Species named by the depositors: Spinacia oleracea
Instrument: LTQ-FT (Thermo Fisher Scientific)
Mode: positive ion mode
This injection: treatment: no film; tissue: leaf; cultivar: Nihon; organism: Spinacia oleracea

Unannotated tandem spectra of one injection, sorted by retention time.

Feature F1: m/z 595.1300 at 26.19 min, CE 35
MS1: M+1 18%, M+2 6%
347.1088 (100)

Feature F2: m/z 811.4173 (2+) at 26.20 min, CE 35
665.7491 (12), 666.3502 (13), 680.0188 (69), 680.8801 (13), 722.5399 (19), 727.5906 (5), 736.5462 (100), 737.3987 (20), 788.0085 (16), 793.5601 (7), 994.3750 (6), 1065.4419 (10), 1066.4672 (6), 1164.4546 (21), 1165.4128 (12), 1166.4910 (4), 1221.4670 (9), 1222.4276 (8)

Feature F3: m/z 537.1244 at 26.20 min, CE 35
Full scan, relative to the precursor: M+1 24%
361.0879 (100)

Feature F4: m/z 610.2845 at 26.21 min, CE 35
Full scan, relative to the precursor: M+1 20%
195.1862 (18), 236.2082 (9), 365.1796 (15), 366.2609 (5), 368.1856 (13), 397.2033 (98), 398.2048 (26), 436.0946 (15), 448.1664 (100), 449.2048 (23), 577.2079 (25), 578.2242 (9)

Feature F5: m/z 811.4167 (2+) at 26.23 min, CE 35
665.8112 (12), 666.5181 (20), 680.0804 (62), 681.0023 (14), 722.6201 (17), 727.6830 (6), 736.5854 (100), 737.4743 (16), 788.0448 (16), 793.1702 (6), 793.9891 (6), 1065.3562 (8), 1066.4496 (6), 1164.4473 (17), 1165.4717 (16), 1166.5334 (6), 1221.4485 (11), 1222.4160 (9)

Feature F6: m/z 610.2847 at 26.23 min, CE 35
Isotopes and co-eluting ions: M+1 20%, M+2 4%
195.1191 (16), 236.1538 (9), 365.2126 (14), 366.1898 (5), 368.1597 (10), 397.1710 (93), 398.2014 (22), 436.2133 (12), 448.1929 (100), 449.2210 (23), 577.2362 (22), 578.2310 (9)

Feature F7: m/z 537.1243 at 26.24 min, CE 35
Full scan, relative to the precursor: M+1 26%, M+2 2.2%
361.1021 (100)

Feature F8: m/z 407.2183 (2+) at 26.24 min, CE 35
146.1248 (7), 156.0620 (6), 194.1856 (36), 222.0485 (16), 296.6611 (26), 297.2776 (6), 319.1810 (6), 332.3328 (9), 384.3322 (6), 398.1707 (7), 447.1976 (15), 592.2228 (100), 593.2725 (21), 658.2382 (5), 676.2311 (7)

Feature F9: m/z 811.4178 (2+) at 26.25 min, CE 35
665.7994 (11), 666.5500 (22), 679.7507 (28), 680.4885 (72), 722.7125 (17), 736.2936 (45), 736.9482 (100), 737.8799 (6), 788.1278 (20), 793.0162 (6), 794.0353 (6), 1065.3114 (9), 1066.4302 (7), 1164.4832 (18), 1165.5411 (17), 1166.6007 (7), 1221.5431 (9), 1222.5283 (9)

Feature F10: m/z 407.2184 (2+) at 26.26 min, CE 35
146.1770 (7), 156.0883 (6), 194.1797 (39), 222.0893 (19), 296.7552 (33), 319.2167 (7), 332.2780 (9), 384.4053 (8), 398.2899 (11), 447.2036 (15), 592.2754 (100), 593.2205 (25), 658.3684 (7), 676.3806 (7)

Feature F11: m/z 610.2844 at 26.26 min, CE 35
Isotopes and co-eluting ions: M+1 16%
195.1164 (18), 236.2482 (10), 365.2284 (14), 366.2321 (5), 368.2466 (11), 397.1767 (100), 398.3202 (22), 436.0822 (13), 448.1161 (100), 449.1397 (22), 577.1948 (25), 578.1913 (9)

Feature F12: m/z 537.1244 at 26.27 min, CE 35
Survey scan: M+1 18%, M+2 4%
361.1236 (100)

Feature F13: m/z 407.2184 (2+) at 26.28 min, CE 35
146.1898 (7), 156.1850 (5), 194.1475 (32), 222.1957 (17), 296.8290 (35), 319.2364 (7), 332.2061 (7), 384.1931 (7), 398.1481 (7), 447.1933 (13), 546.2692 (5), 592.2726 (100), 593.2824 (18), 658.3034 (6), 676.2818 (4)

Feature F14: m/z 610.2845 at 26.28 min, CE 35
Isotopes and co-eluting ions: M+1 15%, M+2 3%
195.0855 (18), 236.1680 (9), 365.2684 (17), 366.3604 (4), 368.2072 (10), 397.2209 (100), 398.3240 (24), 436.0801 (14), 448.1492 (99), 449.1705 (25), 577.1940 (23), 578.2799 (9)

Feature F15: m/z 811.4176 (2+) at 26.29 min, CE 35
666.0776 (30), 666.8697 (8), 680.0880 (93), 680.9678 (18), 722.6840 (29), 723.4633 (7), 736.2260 (60), 736.9678 (100), 787.7679 (10), 788.5049 (17), 793.1672 (12), 793.9534 (7), 1065.3479 (11), 1066.3875 (9), 1164.4426 (22), 1165.4563 (22), 1221.4407 (11), 1222.5195 (10)

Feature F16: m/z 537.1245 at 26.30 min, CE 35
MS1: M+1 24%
361.1059 (100)

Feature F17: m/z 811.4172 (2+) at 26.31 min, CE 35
666.1022 (34), 680.0716 (100), 680.9855 (20), 722.6613 (27), 723.4461 (7), 728.0536 (11), 736.2794 (62), 736.9398 (95), 788.0963 (24), 788.9074 (7), 793.4459 (13), 994.3904 (7), 1065.4318 (9), 1066.4729 (8), 1164.4580 (22), 1165.4198 (23), 1221.3850 (12), 1222.4082 (14)

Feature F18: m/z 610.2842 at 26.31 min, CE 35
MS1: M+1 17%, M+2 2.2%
195.1337 (17), 236.1568 (10), 365.2150 (14), 366.3286 (5), 368.1996 (11), 397.1848 (100), 398.2233 (25), 436.1037 (13), 448.1412 (95), 449.1511 (23), 577.2336 (22), 578.3607 (9)

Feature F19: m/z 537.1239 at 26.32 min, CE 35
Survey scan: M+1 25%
347.1589 (5), 361.1199 (100)

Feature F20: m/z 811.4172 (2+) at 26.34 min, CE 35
666.2115 (29), 679.7336 (28), 680.4017 (49), 722.2573 (6), 722.9062 (18), 727.8694 (6), 736.5904 (100), 737.4345 (21), 788.0661 (14), 793.1046 (10), 994.3721 (5), 1065.3673 (8), 1066.4503 (7), 1164.4219 (16), 1165.4441 (15), 1166.3264 (5), 1221.4979 (9), 1222.4834 (10)

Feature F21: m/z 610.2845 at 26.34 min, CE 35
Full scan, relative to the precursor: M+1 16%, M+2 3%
195.1105 (19), 236.1552 (9), 365.2226 (16), 366.2470 (5), 368.2122 (11), 397.2233 (98), 398.2181 (23), 436.2161 (11), 448.1931 (100), 449.2140 (20), 577.2188 (24), 578.3182 (8)

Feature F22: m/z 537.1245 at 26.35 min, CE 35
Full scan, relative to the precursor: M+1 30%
347.0076 (16), 361.0953 (100)

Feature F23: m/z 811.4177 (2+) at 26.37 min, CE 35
666.1011 (26), 679.7584 (40), 680.4290 (55), 722.6216 (24), 727.7283 (6), 736.5174 (100), 737.3743 (24), 787.7124 (11), 788.6188 (16), 793.1297 (9), 793.9165 (7), 1065.3951 (12), 1066.5027 (10), 1164.4946 (24), 1165.4885 (20), 1166.4619 (8), 1221.4734 (14), 1222.4852 (9)

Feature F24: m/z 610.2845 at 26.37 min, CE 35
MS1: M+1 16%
174.1626 (4), 195.1201 (16), 236.1031 (8), 365.2131 (14), 368.1777 (14), 397.1934 (98), 398.1852 (24), 436.1170 (13), 448.1492 (100), 449.1588 (25), 577.2479 (24), 578.2794 (10)

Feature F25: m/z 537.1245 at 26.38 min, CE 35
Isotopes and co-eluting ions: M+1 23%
347.0870 (47), 361.0887 (100)

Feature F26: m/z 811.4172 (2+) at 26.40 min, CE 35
666.0131 (22), 680.0739 (74), 680.9021 (17), 722.6068 (17), 727.6645 (6), 736.5568 (100), 737.3878 (24), 788.0843 (18), 788.8329 (5), 793.1102 (7), 794.0606 (6), 1065.3796 (9), 1066.4355 (7), 1164.4489 (18), 1165.4868 (16), 1166.5436 (6), 1221.5020 (10), 1222.5023 (9)

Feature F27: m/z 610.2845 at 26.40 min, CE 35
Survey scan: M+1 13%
195.1340 (17), 236.1429 (9), 365.2816 (15), 366.2452 (5), 368.2001 (11), 397.2458 (94), 398.2143 (22), 436.1307 (13), 448.2172 (100), 449.2020 (21), 577.2275 (22), 578.2836 (8)

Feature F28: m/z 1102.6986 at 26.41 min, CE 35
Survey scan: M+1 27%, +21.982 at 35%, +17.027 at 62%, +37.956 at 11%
339.1204 (8), 485.2462 (20), 486.2418 (17), 504.2972 (8), 607.2766 (11), 608.3561 (12), 620.4119 (5), 647.1931 (21), 648.2694 (27), 665.2026 (76), 666.2339 (100), 746.0505 (6), 892.2863 (9), 893.3098 (10), 971.1823 (6), 1044.3402 (26), 1083.6885 (8), 1084.5879 (43)

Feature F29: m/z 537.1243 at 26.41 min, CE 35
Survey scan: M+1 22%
347.1121 (72), 361.0746 (100)

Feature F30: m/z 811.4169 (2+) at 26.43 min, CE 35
666.0071 (22), 680.0191 (67), 680.9163 (11), 722.6213 (17), 723.3033 (6), 727.7097 (6), 736.5364 (100), 737.4302 (15), 788.0421 (15), 793.5573 (8), 994.3845 (5), 1065.3387 (10), 1066.3970 (6), 1164.4240 (17), 1165.4668 (17), 1166.4675 (5), 1221.4574 (8), 1222.4852 (8)

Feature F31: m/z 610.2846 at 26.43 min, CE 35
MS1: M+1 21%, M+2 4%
195.1282 (18), 236.1777 (10), 365.1589 (14), 366.3350 (5), 368.1734 (12), 397.2114 (99), 398.2056 (24), 436.1772 (13), 448.1902 (100), 449.1920 (21), 577.2295 (23), 578.2516 (9)

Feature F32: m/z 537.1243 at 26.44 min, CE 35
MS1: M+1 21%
347.0562 (60), 361.1190 (100)

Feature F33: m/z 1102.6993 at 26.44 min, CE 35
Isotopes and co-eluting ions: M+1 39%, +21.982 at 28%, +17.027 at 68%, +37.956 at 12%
485.2589 (20), 486.2321 (22), 607.2046 (9), 608.3313 (11), 647.2166 (25), 648.3211 (35), 665.2435 (75), 666.3090 (100), 746.4050 (7), 834.3698 (5), 835.3859 (5), 874.4980 (5), 892.3044 (8), 893.3672 (13), 971.3549 (6), 1044.3125 (28), 1083.3448 (5), 1084.4857 (43)

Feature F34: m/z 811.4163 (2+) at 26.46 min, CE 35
666.1399 (19), 666.9078 (6), 679.7109 (34), 680.5156 (50), 722.6124 (17), 723.4711 (5), 727.6593 (5), 736.5658 (100), 737.4232 (28), 788.1034 (14), 788.9178 (5), 793.0909 (10), 1065.3448 (7), 1066.3640 (8), 1164.4609 (20), 1165.5027 (16), 1221.5291 (10), 1222.4679 (10)

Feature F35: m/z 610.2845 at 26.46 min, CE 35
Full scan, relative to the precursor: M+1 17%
195.0773 (18), 236.1237 (8), 365.1888 (13), 366.2325 (5), 368.1511 (11), 397.1992 (100), 398.1821 (22), 436.1044 (12), 448.2063 (100), 449.2332 (25), 577.2196 (22), 578.3135 (8)

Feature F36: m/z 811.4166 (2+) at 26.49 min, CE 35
665.7658 (12), 666.5210 (13), 679.7137 (33), 680.4114 (40), 722.6458 (16), 727.6354 (7), 736.5689 (100), 737.5007 (16), 787.7278 (8), 788.3361 (8), 793.5612 (7), 994.3765 (5), 1065.3810 (10), 1066.5067 (7), 1164.4458 (19), 1165.4895 (15), 1221.4333 (11), 1222.4731 (8)

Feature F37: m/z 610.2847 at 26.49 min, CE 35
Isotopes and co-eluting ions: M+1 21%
195.1119 (15), 236.1374 (9), 365.1879 (14), 366.2908 (5), 368.1943 (12), 397.1911 (100), 398.2189 (22), 436.1039 (14), 448.1453 (97), 449.1501 (22), 577.1782 (22), 578.2756 (9)

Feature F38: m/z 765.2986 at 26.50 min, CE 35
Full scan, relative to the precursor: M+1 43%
401.1536 (7), 532.2621 (5), 550.1611 (30), 576.1647 (60), 594.0729 (6), 608.1557 (66), 673.1484 (9), 689.1863 (8), 697.1783 (12), 705.1718 (9), 715.1190 (21), 729.1026 (14), 733.1984 (100), 747.0608 (8)

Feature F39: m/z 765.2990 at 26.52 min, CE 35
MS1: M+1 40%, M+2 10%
401.1198 (7), 532.1993 (5), 550.1882 (31), 576.1363 (59), 594.0777 (5), 608.1130 (61), 673.1708 (8), 689.0869 (7), 697.0533 (11), 705.2070 (8), 715.0757 (21), 729.0692 (12), 733.1068 (100), 747.0587 (9)

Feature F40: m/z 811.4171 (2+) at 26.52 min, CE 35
666.1533 (23), 680.0558 (52), 680.9575 (12), 722.6063 (16), 723.4846 (7), 728.4344 (5), 736.5952 (100), 737.4676 (20), 788.1433 (17), 788.8920 (5), 793.5724 (9), 1065.4236 (8), 1066.3606 (7), 1164.4480 (16), 1165.3816 (17), 1166.5681 (6), 1221.4521 (9), 1222.5205 (10)

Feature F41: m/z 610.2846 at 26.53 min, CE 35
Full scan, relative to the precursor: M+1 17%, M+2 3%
195.1226 (19), 236.2462 (9), 365.2662 (14), 366.3268 (5), 368.1562 (12), 397.2058 (99), 398.2377 (25), 436.1726 (13), 448.0980 (100), 449.1610 (24), 577.2025 (25), 578.3311 (8)

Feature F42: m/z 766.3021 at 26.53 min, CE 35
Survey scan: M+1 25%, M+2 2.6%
401.1465 (4), 533.2573 (6), 550.1675 (8), 551.2074 (25), 576.1484 (17), 577.2132 (49), 595.0991 (4), 608.2393 (18), 609.1525 (48), 674.1303 (10), 690.2532 (10), 698.2525 (10), 706.0251 (11), 716.1342 (21), 730.1829 (12), 733.5582 (14), 734.2269 (100), 748.0056 (8)

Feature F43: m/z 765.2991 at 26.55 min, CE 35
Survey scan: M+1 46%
337.1767 (5), 401.1769 (7), 532.2719 (6), 550.1724 (30), 576.2386 (59), 594.1190 (5), 608.0495 (59), 673.1301 (8), 689.2160 (8), 697.1266 (11), 705.0549 (10), 715.1645 (23), 729.0622 (11), 733.1192 (100), 747.0752 (9)

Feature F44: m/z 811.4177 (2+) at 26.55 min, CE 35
666.0518 (20), 666.8774 (6), 679.8265 (41), 680.4712 (42), 722.3022 (10), 723.0049 (12), 727.6251 (6), 736.5793 (100), 737.4525 (17), 788.0695 (16), 793.1277 (8), 994.3953 (5), 1065.3812 (9), 1066.3961 (6), 1164.4453 (20), 1165.4893 (15), 1221.4868 (10), 1222.4783 (8)

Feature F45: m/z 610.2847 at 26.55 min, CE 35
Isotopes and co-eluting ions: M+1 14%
195.1834 (18), 236.2324 (9), 365.1984 (14), 366.3019 (5), 368.1712 (12), 397.1942 (94), 398.2162 (25), 436.1906 (10), 448.2109 (100), 449.2181 (22), 577.2029 (21), 578.2314 (9)

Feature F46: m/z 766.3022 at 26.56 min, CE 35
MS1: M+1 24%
533.2797 (6), 550.0765 (10), 551.2112 (25), 576.1509 (14), 577.2425 (51), 594.9694 (6), 608.0571 (12), 609.1234 (53), 674.2207 (7), 690.2806 (7), 698.0367 (13), 706.1838 (10), 716.0643 (25), 730.0969 (13), 733.5159 (16), 734.1577 (100), 748.0933 (10)

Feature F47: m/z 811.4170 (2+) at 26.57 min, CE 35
666.1038 (31), 666.9151 (6), 680.0897 (88), 680.8713 (19), 722.5787 (21), 723.4432 (7), 727.9186 (8), 736.2680 (38), 737.0672 (100), 788.4128 (20), 793.0498 (7), 793.8784 (6), 1065.4006 (8), 1066.4697 (11), 1164.4741 (18), 1165.4208 (21), 1221.4750 (10), 1222.5039 (12)

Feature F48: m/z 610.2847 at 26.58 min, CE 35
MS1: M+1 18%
195.1495 (15), 236.1829 (9), 365.1922 (14), 366.2959 (5), 368.1938 (10), 397.1869 (100), 398.1994 (26), 436.0650 (15), 448.1846 (97), 449.2124 (23), 577.1847 (23), 578.2728 (10)

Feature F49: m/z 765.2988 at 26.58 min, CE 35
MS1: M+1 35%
401.1652 (6), 532.2133 (5), 550.2713 (33), 576.1445 (65), 593.9777 (7), 608.1462 (61), 673.1932 (7), 689.2173 (8), 697.1574 (12), 705.2593 (8), 715.1170 (21), 729.2455 (11), 733.1172 (100), 747.0223 (9)

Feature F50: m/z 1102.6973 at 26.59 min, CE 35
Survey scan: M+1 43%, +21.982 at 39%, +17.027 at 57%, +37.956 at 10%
339.1709 (6), 391.1804 (8), 485.2325 (16), 486.2565 (25), 487.2070 (8), 607.2786 (9), 608.3171 (9), 647.2324 (14), 648.2808 (31), 665.2113 (64), 666.2556 (100), 892.0665 (12), 893.3518 (12), 971.5270 (7), 989.1722 (5), 1043.9163 (9), 1044.5938 (13), 1084.4706 (38)

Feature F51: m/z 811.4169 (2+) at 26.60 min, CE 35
666.1251 (23), 680.0981 (66), 680.9698 (10), 722.6308 (18), 723.4645 (5), 728.0331 (6), 736.5771 (100), 737.4715 (19), 787.7872 (5), 788.6608 (13), 793.5504 (9), 994.4355 (4), 1065.4805 (7), 1066.4082 (6), 1164.4900 (16), 1165.4208 (15), 1221.4604 (8), 1222.4939 (10)

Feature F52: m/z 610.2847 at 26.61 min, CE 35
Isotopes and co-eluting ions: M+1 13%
195.1603 (18), 236.1804 (10), 365.2141 (14), 366.2089 (5), 368.1622 (11), 397.1909 (100), 398.2418 (23), 436.0798 (13), 448.1423 (100), 449.1832 (24), 577.2236 (25), 578.2347 (8)

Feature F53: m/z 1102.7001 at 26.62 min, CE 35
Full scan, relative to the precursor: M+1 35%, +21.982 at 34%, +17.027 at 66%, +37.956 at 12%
339.0713 (7), 391.0409 (7), 485.2509 (16), 486.3071 (20), 487.1167 (6), 607.2516 (10), 608.2341 (9), 632.2485 (8), 647.2689 (19), 648.3663 (33), 665.2290 (78), 666.3075 (100), 892.3401 (11), 893.4142 (7), 989.3568 (8), 1043.8984 (8), 1044.5128 (23), 1084.4523 (37)

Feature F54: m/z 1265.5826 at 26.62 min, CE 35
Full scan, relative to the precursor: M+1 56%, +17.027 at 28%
648.9369 (100)

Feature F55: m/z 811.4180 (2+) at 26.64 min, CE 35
666.0367 (22), 680.0744 (63), 680.9338 (10), 722.5919 (15), 727.6788 (6), 736.5768 (100), 737.4457 (17), 787.7213 (7), 788.4761 (10), 793.0777 (7), 794.0947 (4), 994.3603 (5), 1065.3889 (8), 1066.3997 (7), 1164.4766 (20), 1165.5209 (11), 1221.5103 (10), 1222.5300 (7)

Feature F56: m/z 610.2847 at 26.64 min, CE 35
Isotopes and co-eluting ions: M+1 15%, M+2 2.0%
195.1331 (17), 236.1428 (7), 361.1274 (6), 362.1722 (8), 365.2386 (12), 366.3040 (5), 368.1615 (10), 397.2079 (100), 398.2927 (20), 436.1266 (14), 448.1406 (98), 449.1251 (23), 577.2194 (21), 578.2992 (9), 592.2602 (4)

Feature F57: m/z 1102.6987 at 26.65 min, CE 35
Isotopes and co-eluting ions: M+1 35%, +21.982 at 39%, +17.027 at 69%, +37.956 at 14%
339.1858 (5), 485.2698 (20), 486.2208 (22), 487.0574 (5), 607.3258 (7), 608.3344 (7), 632.2573 (5), 647.3386 (25), 648.2858 (30), 665.1766 (73), 666.1898 (100), 892.2208 (7), 893.3376 (5), 971.3645 (7), 989.2668 (8), 1044.4406 (40), 1074.2936 (5), 1084.5300 (42)

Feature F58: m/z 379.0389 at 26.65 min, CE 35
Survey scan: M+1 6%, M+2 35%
309.8890 (100), 310.9248 (93)

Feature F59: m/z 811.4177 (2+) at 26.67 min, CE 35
666.0647 (25), 680.0341 (68), 680.8494 (12), 722.3458 (8), 722.9927 (13), 727.6374 (7), 736.5306 (100), 737.4169 (15), 788.1191 (16), 793.4657 (9), 994.3487 (5), 1065.3950 (9), 1066.4297 (6), 1164.4155 (21), 1165.4341 (14), 1166.4153 (5), 1221.5081 (12), 1222.5269 (7)

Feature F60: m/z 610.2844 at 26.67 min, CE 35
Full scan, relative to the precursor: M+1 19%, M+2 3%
195.1068 (18), 236.1806 (9), 361.1165 (23), 362.1190 (16), 365.2143 (15), 366.3262 (5), 368.2209 (10), 397.2673 (99), 398.2567 (21), 436.0672 (13), 448.1810 (100), 449.2141 (20), 577.2355 (25), 578.2513 (9)

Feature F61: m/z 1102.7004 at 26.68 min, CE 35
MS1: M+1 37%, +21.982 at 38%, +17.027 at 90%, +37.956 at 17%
339.2552 (8), 485.2515 (18), 486.2543 (29), 487.3658 (8), 504.2163 (5), 607.2390 (9), 608.2451 (12), 647.2666 (22), 648.2242 (36), 665.1620 (93), 666.2052 (100), 835.4667 (6), 892.2150 (10), 893.3113 (6), 971.3335 (9), 1044.4539 (26), 1083.7612 (13), 1084.6019 (32)

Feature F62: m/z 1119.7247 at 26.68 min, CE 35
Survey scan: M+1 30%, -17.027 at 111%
396.4453 (70), 632.9080 (58), 755.2845 (100), 883.4219 (38), 942.0814 (84), 999.2681 (30), 1043.1230 (41), 1047.9714 (71), 1101.4014 (70)

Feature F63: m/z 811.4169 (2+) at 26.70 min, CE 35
665.8546 (16), 666.5010 (21), 680.0555 (89), 680.8269 (18), 722.6710 (23), 728.0835 (6), 736.2508 (54), 736.9881 (100), 788.1548 (21), 793.1718 (12), 994.3840 (6), 1065.3811 (11), 1066.4395 (7), 1164.4321 (22), 1165.4620 (23), 1166.4025 (8), 1221.4680 (15), 1222.5129 (13)

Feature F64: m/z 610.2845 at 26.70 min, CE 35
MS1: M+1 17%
195.0935 (19), 236.1961 (8), 361.0786 (18), 362.0851 (16), 365.2513 (14), 366.2166 (5), 368.1288 (11), 397.2164 (100), 398.2101 (23), 436.0474 (13), 448.1392 (99), 449.1765 (24), 577.2164 (23), 578.2201 (8)

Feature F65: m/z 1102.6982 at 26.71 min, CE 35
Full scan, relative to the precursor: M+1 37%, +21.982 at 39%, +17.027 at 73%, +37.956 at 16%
338.9759 (7), 485.3084 (14), 486.2367 (21), 504.2134 (5), 505.2364 (4), 536.2068 (5), 607.3453 (8), 608.2697 (7), 647.1858 (20), 648.2576 (19), 665.2438 (66), 666.2092 (100), 746.2026 (7), 891.5613 (4), 892.4713 (8), 971.4719 (5), 1044.4547 (18), 1084.5186 (33)

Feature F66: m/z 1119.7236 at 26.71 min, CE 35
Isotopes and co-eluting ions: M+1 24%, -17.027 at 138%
665.2245 (40), 835.8954 (30), 888.9225 (19), 943.2306 (100), 957.5703 (17), 990.4296 (38), 1083.2133 (56), 1087.0513 (47)

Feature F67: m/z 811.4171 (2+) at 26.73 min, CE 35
666.0369 (25), 679.8366 (38), 680.4955 (38), 722.3828 (9), 723.1027 (11), 736.5706 (100), 737.4492 (16), 788.0020 (17), 788.8693 (5), 793.0375 (7), 994.3394 (6), 1065.3149 (7), 1066.4120 (5), 1164.4380 (19), 1165.4530 (13), 1166.5330 (5), 1221.4847 (8), 1222.4803 (8)

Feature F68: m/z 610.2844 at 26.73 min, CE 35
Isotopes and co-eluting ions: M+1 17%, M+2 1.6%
195.1099 (18), 236.1722 (9), 361.1241 (7), 362.0965 (10), 365.1998 (15), 366.2554 (5), 368.2004 (11), 397.1343 (100), 398.1581 (27), 436.1540 (13), 448.2000 (100), 449.1717 (23), 577.1970 (23), 578.2198 (9)

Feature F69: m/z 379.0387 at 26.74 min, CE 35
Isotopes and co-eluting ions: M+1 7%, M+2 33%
309.9423 (100), 311.0027 (76)

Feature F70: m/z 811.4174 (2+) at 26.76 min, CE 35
666.0740 (23), 667.1614 (5), 680.0247 (64), 680.8970 (13), 722.3152 (11), 723.0457 (12), 727.5515 (5), 736.5837 (100), 737.4568 (17), 788.0757 (16), 788.9052 (5), 793.1307 (9), 1065.4001 (11), 1066.4109 (6), 1164.4655 (22), 1165.4570 (16), 1221.4561 (9), 1222.4226 (10)

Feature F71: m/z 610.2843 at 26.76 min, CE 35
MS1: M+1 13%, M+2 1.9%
195.1174 (19), 236.2055 (9), 362.1936 (6), 365.1982 (12), 366.3035 (4), 368.1797 (14), 397.2238 (94), 398.2617 (24), 436.2614 (8), 448.1551 (100), 449.1808 (23), 577.1932 (23), 578.2617 (8)

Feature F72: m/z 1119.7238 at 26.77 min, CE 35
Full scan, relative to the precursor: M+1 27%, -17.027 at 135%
347.2428 (51), 559.9540 (31), 829.2777 (100), 1008.6241 (18)

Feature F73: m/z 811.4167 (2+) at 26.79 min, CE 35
666.0831 (27), 667.0727 (9), 680.1016 (95), 680.9780 (17), 722.3065 (10), 722.9962 (27), 736.2509 (46), 736.9764 (100), 788.1514 (25), 788.8559 (9), 793.7897 (7), 1065.2793 (11), 1066.3867 (11), 1164.4248 (24), 1165.4976 (21), 1166.3907 (7), 1221.4578 (13), 1222.5209 (12)

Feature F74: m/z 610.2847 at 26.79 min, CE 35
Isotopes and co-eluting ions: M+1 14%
195.1160 (17), 236.1306 (9), 365.2350 (14), 366.2719 (4), 368.1446 (12), 397.1974 (95), 398.2454 (22), 436.1599 (14), 448.1807 (100), 449.2101 (22), 577.2070 (23), 578.2548 (8)
